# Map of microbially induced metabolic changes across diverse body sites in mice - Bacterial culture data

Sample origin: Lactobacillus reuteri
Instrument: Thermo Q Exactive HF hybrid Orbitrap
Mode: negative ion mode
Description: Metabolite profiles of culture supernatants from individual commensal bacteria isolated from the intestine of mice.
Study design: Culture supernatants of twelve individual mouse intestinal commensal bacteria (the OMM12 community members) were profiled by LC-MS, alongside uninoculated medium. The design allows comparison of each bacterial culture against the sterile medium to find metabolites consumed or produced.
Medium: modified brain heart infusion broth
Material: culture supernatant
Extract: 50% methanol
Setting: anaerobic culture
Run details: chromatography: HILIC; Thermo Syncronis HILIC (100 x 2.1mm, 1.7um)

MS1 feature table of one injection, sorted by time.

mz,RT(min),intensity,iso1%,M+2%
102.948,8.16,1.2e5,-,-
136.909,8.16,1.1e5,-,-
102.956,8.16,9.3e4,-,-
187.941,8.16,8.8e4,-,-
258.914,8.16,8.7e4,-,-
158.846,8.16,6.6e4,-,-
187.108,8.16,6.6e4,-,-
182.896,8.16,6.5e4,-,-
188.932,8.16,5.9e4,-,-
299.918,8.16,4.8e4,-,-
309.108,8.16,4.5e4,-,-
336.857,8.16,4.0e4,-,-
144.943,8.16,3.9e4,-,-
232.931,8.16,3.8e4,-,-
174.864,8.16,3.6e4,-,-
104.953,8.16,3.2e4,-,-
326.902,8.16,3.1e4,-,-
373.171,8.16,3.1e4,-,-
138.906,8.16,3.0e4,-,-
166.832,8.16,3.0e4,-,-
92.920,8.16,2.9e4,-,-
189.931,8.16,2.7e4,-,-
390.868,8.16,2.6e4,-,-
130.874,8.16,2.5e4,-,-
551.317,8.16,2.4e4,32,-
217.047,8.16,2.1e4,-,-
362.874,8.16,2.0e4,-,-
642.287,8.16,2.0e4,-,-
349.865,8.16,1.7e4,-,-
248.886,8.16,1.7e4,-,-
287.171,8.16,1.7e4,-,-
317.019,8.16,1.7e4,-,-
124.885,8.16,1.6e4,-,-
306.111,8.16,1.6e4,-,-
191.928,8.16,1.6e4,-,-
229.936,8.16,1.6e4,-,-
168.875,8.16,1.6e4,-,-
326.828,8.16,1.6e4,-,-
145.941,8.16,1.5e4,-,-
415.181,8.16,1.5e4,-,-
